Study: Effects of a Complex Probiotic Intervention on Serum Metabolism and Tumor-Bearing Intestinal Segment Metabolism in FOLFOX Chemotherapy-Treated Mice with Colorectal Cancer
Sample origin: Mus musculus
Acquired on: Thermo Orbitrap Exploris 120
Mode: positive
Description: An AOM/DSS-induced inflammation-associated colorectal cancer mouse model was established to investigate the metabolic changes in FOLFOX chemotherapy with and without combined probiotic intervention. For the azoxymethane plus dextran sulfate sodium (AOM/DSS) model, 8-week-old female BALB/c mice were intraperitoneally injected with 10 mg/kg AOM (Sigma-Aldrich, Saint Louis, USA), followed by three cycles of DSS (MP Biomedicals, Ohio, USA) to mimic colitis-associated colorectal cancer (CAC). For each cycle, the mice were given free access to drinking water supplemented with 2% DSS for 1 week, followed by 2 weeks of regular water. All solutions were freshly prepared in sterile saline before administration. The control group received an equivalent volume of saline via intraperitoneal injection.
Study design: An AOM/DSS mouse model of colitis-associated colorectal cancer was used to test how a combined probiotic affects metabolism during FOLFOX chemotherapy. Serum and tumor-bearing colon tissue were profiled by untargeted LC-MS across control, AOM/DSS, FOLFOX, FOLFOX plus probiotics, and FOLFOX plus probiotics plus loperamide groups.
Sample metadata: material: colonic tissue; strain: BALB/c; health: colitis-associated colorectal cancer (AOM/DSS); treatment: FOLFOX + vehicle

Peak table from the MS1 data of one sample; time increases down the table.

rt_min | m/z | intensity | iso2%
0.23 | 285.075 | 2.1e6 | -
0.23 | 255.065 | 1.7e6 | -
0.23 | 364.342 | 6.0e5 | -
0.24 | 351.016 | 1.9e6 | -
0.25 | 684.202 | 2.6e6 | -
0.26 | 812.655 | 3.2e6 | -
0.26 | 447.382 | 2.7e6 | -
0.26 | 445.367 | 2.4e6 | -
0.26 | 732.554 | 2.2e6 | -
0.26 | 647.459 | 1.4e6 | -
0.27 | 369.350 | 1.5e6 | -
0.27 | 336.311 | 1.2e6 | -
0.28 | 280.211 | 3.1e6 | -
0.28 | 310.258 | 3.1e6 | -
0.28 | 424.362 | 1.9e6 | -
0.28 | 380.337 | 1.3e6 | -
0.28 | 452.393 | 9.9e5 | -
0.28 | 394.352 | 9.6e5 | -
0.28 | 496.420 | 8.2e5 | -
0.28 | 173.085 | 7.5e5 | -
0.28 | 319.284 | 6.6e5 | -
0.29 | 526.430 | 2.0e6 | -
0.29 | 211.169 | 9.9e5 | -
0.29 | 200.164 | 8.6e5 | -
0.29 | 556.441 | 4.0e5 | -
0.30 | 822.537 | 2.1e6 | -
0.30 | 634.452 | 1.8e6 | -
0.30 | 312.238 | 1.5e6 | -
0.30 | 846.538 | 1.1e6 | -
0.30 | 370.278 | 9.1e5 | -
0.30 | 844.523 | 9.0e5 | -
0.31 | 720.552 | 3.2e6 | -
0.31 | 790.621 | 3.1e6 | -
0.31 | 81.395 | 2.8e6 | -
0.31 | 754.536 | 2.8e6 | -
0.31 | 81.619 | 2.7e6 | -
0.31 | 776.555 | 2.7e6 | -
0.31 | 766.535 | 2.5e6 | -
0.31 | 720.588 | 2.2e6 | -
0.31 | 770.565 | 2.1e6 | -
0.31 | 704.522 | 2.0e6 | -
0.31 | 740.521 | 2.0e6 | -
0.31 | 742.535 | 1.7e6 | -
0.31 | 824.554 | 1.6e6 | -
0.31 | 772.524 | 1.5e6 | -
0.31 | 81.731 | 1.1e6 | -
0.31 | 728.520 | 1.1e6 | -
0.31 | 692.557 | 9.1e5 | -
0.31 | 727.546 | 8.3e5 | -
0.31 | 728.558 | 7.4e5 | -
0.31 | 700.526 | 6.5e5 | -
0.33 | 796.523 | 2.9e6 | -
0.33 | 718.536 | 1.9e6 | -
0.33 | 716.521 | 1.5e6 | -
0.33 | 770.508 | 1.4e6 | -
0.33 | 702.540 | 1.1e6 | -
0.33 | 826.562 | 4.3e5 | -
0.34 | 132.102 | 1.7e6 | -
0.34 | 165.051 | 1.4e6 | -
0.34 | 164.074 | 1.1e6 | -
0.34 | 181.028 | 8.3e5 | -
0.34 | 140.002 | 7.3e5 | -
0.34 | 207.076 | 5.6e5 | -
0.34 | 140.118 | 5.2e5 | -
0.34 | 190.086 | 4.1e5 | -
0.34 | 289.141 | 4.1e5 | -
0.34 | 103.131 | 3.9e5 | -
0.34 | 317.193 | 3.4e5 | -
0.35 | 259.151 | 2.4e6 | -
0.35 | 83.060 | 2.3e6 | -
0.35 | 273.167 | 1.3e6 | -
0.35 | 193.143 | 1.3e6 | -
0.35 | 543.382 | 8.5e5 | -
0.35 | 275.125 | 6.7e5 | -
0.35 | 97.076 | 6.0e5 | -
0.35 | 332.331 | 5.9e5 | -
0.35 | 263.142 | 4.4e5 | -
0.35 | 231.170 | 4.0e5 | -
0.35 | 128.143 | 3.9e5 | -
0.35 | 886.555 | 3.4e5 | -
0.35 | 280.263 | 3.3e5 | -
0.35 | 233.092 | 3.0e5 | -
0.36 | 836.542 | 1.3e6 | -
0.36 | 215.125 | 9.2e5 | -
0.36 | 517.367 | 6.8e5 | -
0.36 | 565.366 | 5.0e5 | -
0.36 | 541.367 | 4.0e5 | -
0.36 | 186.149 | 3.3e5 | -
0.36 | 202.086 | 3.3e5 | -
0.36 | 843.515 | 3.2e5 | -
0.36 | 819.514 | 2.9e5 | -
0.36 | 617.343 | 2.8e5 | -
0.36 | 843.593 | 2.6e5 | -
0.36 | 603.327 | 2.6e5 | -
0.36 | 301.119 | 2.5e5 | -
0.37 | 316.223 | 2.2e6 | -
0.37 | 302.207 | 2.1e6 | -
0.37 | 172.133 | 1.8e6 | -
0.37 | 339.289 | 1.7e6 | -
0.37 | 281.149 | 1.4e6 | -
0.37 | 161.071 | 1.1e6 | -
0.37 | 251.139 | 1.0e6 | -
0.37 | 184.060 | 8.2e5 | -
0.37 | 812.543 | 7.7e5 | -
0.37 | 811.489 | 6.7e5 | -
0.37 | 295.165 | 6.7e5 | -
0.37 | 349.273 | 6.3e5 | -
0.37 | 235.090 | 5.0e5 | -
0.37 | 179.070 | 4.0e5 | -
0.37 | 813.501 | 3.9e5 | -
0.37 | 437.373 | 3.2e5 | -
0.37 | 429.372 | 3.0e5 | -
0.37 | 166.050 | 3.0e5 | -
0.37 | 566.550 | 3.0e5 | -
0.37 | 413.320 | 3.0e5 | -
0.37 | 540.526 | 2.9e5 | -
0.37 | 338.277 | 2.9e5 | -
0.37 | 130.086 | 2.8e5 | -
0.37 | 219.112 | 2.8e5 | -
0.37 | 482.404 | 2.4e5 | -
0.38 | 231.058 | 3.2e6 | -
0.38 | 245.136 | 3.0e6 | -
0.38 | 281.195 | 3.0e6 | -
0.38 | 169.076 | 2.5e6 | -
0.38 | 179.128 | 2.0e6 | -
0.38 | 246.069 | 1.8e6 | -
0.38 | 247.053 | 1.6e6 | -
0.38 | 285.075 | 1.5e6 | -
0.38 | 114.091 | 1.2e6 | -
0.38 | 201.109 | 1.2e6 | -
0.38 | 298.222 | 1.1e6 | -
0.38 | 72.081 | 1.0e6 | -
0.38 | 172.063 | 9.5e5 | -
0.38 | 381.311 | 9.4e5 | -
0.38 | 261.110 | 9.0e5 | -
0.38 | 303.177 | 6.0e5 | -
0.38 | 196.154 | 5.9e5 | -
0.38 | 168.065 | 5.8e5 | -
0.38 | 321.242 | 5.1e5 | -
0.38 | 171.091 | 5.1e5 | -
0.38 | 103.075 | 5.0e5 | -
0.38 | 159.055 | 4.4e5 | -
0.38 | 334.179 | 4.3e5 | -
0.38 | 137.071 | 4.3e5 | -
0.38 | 342.249 | 4.0e5 | -
0.38 | 190.049 | 3.8e5 | -
0.38 | 330.238 | 3.0e5 | -
0.38 | 158.117 | 3.0e5 | -
0.38 | 350.207 | 2.7e5 | -
0.38 | 438.378 | 2.4e5 | -
0.39 | 325.248 | 3.0e6 | -
0.39 | 125.071 | 2.7e6 | -
0.39 | 212.164 | 2.7e6 | -
0.39 | 261.069 | 2.5e6 | -
0.39 | 267.180 | 2.4e6 | -
0.39 | 235.111 | 2.1e6 | -
0.39 | 356.253 | 1.3e6 | -
0.39 | 174.078 | 1.3e6 | -
0.39 | 346.233 | 1.1e6 | -
0.39 | 171.138 | 1.0e6 | -
0.39 | 187.144 | 9.4e5 | -
0.39 | 288.191 | 9.2e5 | -
0.39 | 158.060 | 8.3e5 | -
0.39 | 129.102 | 8.1e5 | -
0.39 | 205.060 | 7.1e5 | -
0.39 | 308.160 | 6.9e5 | -
0.39 | 105.074 | 6.8e5 | -
0.39 | 110.060 | 5.8e5 | -
0.39 | 171.113 | 5.3e5 | -
0.39 | 265.064 | 5.3e5 | -
0.39 | 215.139 | 5.1e5 | -
0.39 | 143.118 | 4.8e5 | -
0.39 | 174.068 | 4.4e5 | -
0.39 | 408.195 | 4.2e5 | -
0.39 | 177.066 | 4.0e5 | -
0.39 | 157.076 | 3.7e5 | -
0.39 | 229.043 | 3.5e5 | -
0.39 | 226.180 | 2.4e5 | -
0.40 | 490.291 | 3.2e6 | -
0.40 | 231.120 | 2.2e6 | -
0.40 | 254.121 | 1.7e6 | -
0.40 | 165.112 | 1.4e6 | -
0.40 | 116.070 | 1.3e6 | -
0.40 | 276.134 | 1.2e6 | -
0.40 | 254.196 | 1.0e6 | -
0.40 | 816.574 | 9.4e5 | -
0.40 | 187.094 | 9.0e5 | -
0.40 | 229.154 | 8.5e5 | -
0.40 | 234.098 | 8.0e5 | -
0.40 | 204.065 | 7.9e5 | -
0.40 | 311.233 | 7.1e5 | -
0.40 | 247.094 | 6.8e5 | -
0.40 | 162.055 | 6.3e5 | -
0.40 | 226.165 | 5.7e5 | -
0.40 | 289.162 | 4.3e5 | -
0.40 | 195.053 | 2.8e5 | -
0.41 | 192.159 | 3.1e6 | -
0.41 | 577.519 | 2.9e6 | -
0.41 | 764.544 | 2.7e6 | -
0.41 | 332.218 | 2.1e6 | -
0.41 | 150.055 | 1.7e6 | -
0.41 | 251.106 | 1.7e6 | -
0.41 | 787.489 | 1.4e6 | -
0.41 | 182.081 | 9.1e5 | -
0.41 | 253.165 | 8.7e5 | -
0.41 | 293.149 | 5.4e5 | -
0.41 | 820.604 | 5.2e5 | -
0.41 | 270.191 | 5.0e5 | -
0.41 | 100.076 | 3.8e5 | -
0.41 | 223.091 | 3.2e5 | -
0.41 | 793.501 | 2.8e5 | -
0.42 | 771.514 | 2.1e6 | -
0.42 | 288.290 | 1.3e6 | -
0.42 | 304.299 | 1.2e6 | -
0.42 | 256.264 | 8.2e5 | -
0.42 | 294.145 | 7.4e5 | -
0.42 | 348.134 | 5.4e5 | -
0.42 | 556.529 | 4.8e5 | -
0.42 | 320.163 | 3.4e5 | -
0.42 | 467.277 | 3.2e5 | -
0.42 | 540.447 | 2.8e5 | -
0.42 | 443.218 | 2.5e5 | -
0.44 | 796.583 | 1.5e6 | -
0.44 | 304.186 | 9.4e5 | -
0.44 | 778.574 | 8.7e5 | -
0.44 | 780.590 | 7.8e5 | -
0.44 | 89.071 | 6.7e5 | -
0.44 | 362.326 | 6.1e5 | -
0.44 | 810.679 | 6.1e5 | -
0.44 | 260.257 | 5.3e5 | -
0.44 | 263.200 | 4.2e5 | -
0.44 | 387.260 | 3.1e5 | -
0.44 | 284.331 | 2.7e5 | -
0.45 | 261.126 | 3.2e6 | -
0.45 | 246.242 | 2.5e6 | -
0.45 | 314.207 | 2.4e6 | -
0.45 | 768.553 | 2.3e6 | -
0.45 | 301.119 | 1.9e6 | -
0.45 | 212.149 | 1.7e6 | -
0.45 | 286.310 | 1.7e6 | -
0.45 | 722.554 | 1.0e6 | -
0.45 | 770.565 | 9.1e5 | -
0.45 | 218.092 | 8.9e5 | -
0.45 | 334.142 | 8.7e5 | -
0.45 | 89.060 | 7.7e5 | -
0.45 | 317.093 | 7.2e5 | -
0.45 | 738.528 | 6.8e5 | -
0.45 | 276.170 | 6.5e5 | -
0.45 | 368.352 | 5.6e5 | -
0.45 | 773.587 | 4.7e5 | -
0.45 | 794.567 | 4.3e5 | -
0.45 | 395.108 | 4.1e5 | -
0.45 | 332.163 | 3.5e5 | -
0.45 | 439.318 | 3.5e5 | -
0.45 | 324.155 | 2.8e5 | -
0.46 | 283.128 | 3.0e6 | -
0.46 | 173.078 | 2.9e6 | -
0.46 | 279.137 | 2.7e6 | -
0.46 | 149.074 | 2.1e6 | -
0.46 | 284.206 | 1.9e6 | -
0.46 | 124.052 | 1.8e6 | -
0.46 | 256.175 | 1.5e6 | -
0.46 | 744.552 | 1.5e6 | -
0.46 | 168.123 | 1.3e6 | -
0.46 | 336.167 | 1.2e6 | -
0.46 | 277.104 | 1.0e6 | -
0.46 | 437.302 | 9.9e5 | -
0.46 | 189.052 | 6.1e5 | -
0.46 | 373.244 | 5.8e5 | -
0.46 | 146.060 | 5.7e5 | -
0.46 | 342.336 | 5.0e5 | -
0.46 | 80.049 | 4.9e5 | -
0.46 | 206.066 | 4.4e5 | -
0.46 | 482.361 | 3.7e5 | -
0.46 | 224.076 | 3.5e5 | -
0.46 | 133.086 | 3.3e5 | -
0.46 | 379.200 | 3.0e5 | -
0.46 | 720.552 | 2.9e5 | -
0.47 | 318.148 | 1.3e6 | -
0.47 | 411.287 | 9.9e5 | -
0.47 | 344.217 | 6.9e5 | -
0.47 | 102.055 | 6.7e5 | -
0.47 | 321.131 | 5.1e5 | -
0.47 | 118.086 | 4.5e5 | -
0.47 | 278.116 | 3.7e5 | -
0.47 | 355.207 | 3.1e5 | -
0.47 | 718.538 | 3.0e5 | -
0.47 | 359.230 | 2.5e5 | -
0.48 | 283.175 | 2.5e6 | -
0.48 | 131.118 | 1.4e6 | -
0.48 | 349.208 | 1.1e6 | -
0.48 | 290.171 | 9.0e5 | -
0.48 | 304.150 | 8.0e5 | -
0.48 | 328.321 | 7.1e5 | -
0.48 | 328.233 | 6.4e5 | -
0.48 | 286.140 | 6.0e5 | -
0.48 | 305.157 | 4.5e5 | -
0.48 | 136.062 | 3.4e5 | -
0.48 | 104.992 | 3.2e5 | -
0.48 | 360.311 | 2.9e5 | -
0.48 | 456.345 | 2.8e5 | -
0.48 | 187.144 | 2.5e5 | -
0.48 | 158.165 | 2.5e5 | -
0.48 | 135.044 | 2.4e5 | -
0.49 | 290.269 | 2.9e6 | -
0.49 | 218.211 | 1.7e6 | -
0.49 | 88.112 | 1.7e6 | -
0.49 | 235.129 | 1.6e6 | -
0.49 | 513.317 | 1.5e6 | -
0.49 | 130.086 | 1.5e6 | -
0.49 | 323.069 | 9.3e5 | -
0.49 | 250.956 | 6.4e5 | -
0.49 | 234.982 | 5.4e5 | -
0.49 | 149.071 | 5.2e5 | -
0.49 | 122.081 | 5.1e5 | -
0.49 | 214.155 | 4.7e5 | -
0.49 | 178.971 | 4.2e5 | -
0.49 | 365.157 | 3.5e5 | -
0.49 | 130.159 | 3.3e5 | -
0.49 | 217.118 | 3.0e5 | -
0.49 | 162.998 | 2.7e5 | -
0.50 | 274.176 | 3.2e6 | -
0.50 | 380.279 | 1.9e6 | -
0.50 | 317.211 | 1.1e6 | -
0.50 | 337.085 | 1.1e6 | -
0.50 | 246.152 | 1.0e6 | -
0.50 | 335.221 | 1.0e6 | -
0.50 | 352.248 | 9.5e5 | -
0.50 | 129.066 | 8.2e5 | -
0.50 | 327.201 | 8.1e5 | -
0.50 | 155.081 | 6.5e5 | -
0.50 | 391.187 | 4.6e5 | -
0.50 | 101.071 | 4.2e5 | -
0.50 | 375.213 | 4.2e5 | -
0.50 | 372.259 | 4.1e5 | -
0.50 | 272.233 | 3.8e5 | -
0.50 | 495.305 | 3.7e5 | -
0.50 | 462.950 | 3.7e5 | -
0.50 | 256.165 | 3.4e5 | -
0.50 | 353.232 | 3.3e5 | -
0.50 | 113.071 | 3.0e5 | -
0.50 | 478.923 | 2.8e5 | -
0.50 | 233.091 | 2.8e5 | -
0.50 | 257.149 | 2.8e5 | -
0.50 | 382.296 | 2.7e5 | -
0.50 | 102.091 | 2.5e5 | -
0.51 | 298.274 | 2.3e6 | -
0.51 | 280.263 | 1.1e6 | -
0.51 | 86.060 | 1.0e6 | -
0.51 | 581.239 | 7.2e5 | -
0.51 | 229.154 | 5.9e5 | -
0.51 | 364.187 | 4.8e5 | -
0.51 | 140.118 | 4.3e5 | -
0.51 | 163.123 | 2.5e5 | -
0.52 | 296.135 | 1.4e6 | -
0.52 | 181.028 | 7.7e5 | -
0.52 | 171.055 | 6.1e5 | -
0.52 | 350.087 | 6.1e5 | -
0.52 | 296.099 | 5.0e5 | -
0.52 | 81.045 | 3.3e5 | -
0.52 | 409.183 | 2.6e5 | -
0.52 | 334.197 | 2.6e5 | -
0.53 | 716.566 | 1.5e6 | -
0.53 | 110.071 | 9.7e5 | -
0.53 | 292.132 | 7.1e5 | -
0.53 | 310.139 | 5.8e5 | -
0.53 | 276.155 | 4.0e5 | -
0.53 | 371.228 | 3.4e5 | -
0.53 | 70.029 | 3.2e5 | -
0.53 | 286.176 | 3.1e5 | -
0.55 | 426.321 | 2.7e6 | -
0.55 | 370.259 | 2.3e6 | -
0.55 | 145.097 | 2.1e6 | -
0.55 | 811.667 | 1.8e6 | -
0.55 | 813.682 | 1.6e6 | 19
0.55 | 260.160 | 1.6e6 | -
0.55 | 330.202 | 1.1e6 | -
0.55 | 90.177 | 8.7e5 | -
0.55 | 246.144 | 7.5e5 | -
0.55 | 393.151 | 7.1e5 | -
0.55 | 140.002 | 6.9e5 | -
0.55 | 115.050 | 6.6e5 | -
0.55 | 705.590 | 6.2e5 | -
0.55 | 127.086 | 4.3e5 | -
0.55 | 85.076 | 3.9e5 | -
0.55 | 345.242 | 3.7e5 | -
0.55 | 242.284 | 3.7e5 | -
0.55 | 396.274 | 3.3e5 | -
0.55 | 424.305 | 2.9e5 | -
0.55 | 183.061 | 2.9e5 | -
0.55 | 731.606 | 2.8e5 | -
0.55 | 199.999 | 2.8e5 | -
0.55 | 363.252 | 2.4e5 | -
0.56 | 882.599 | 3.2e6 | -
0.56 | 476.306 | 2.5e6 | -
0.56 | 814.572 | 2.5e6 | -
0.56 | 884.614 | 2.3e6 | -
0.56 | 878.569 | 2.3e6 | -
0.56 | 86.952 | 2.1e6 | -
0.56 | 175.144 | 1.9e6 | -
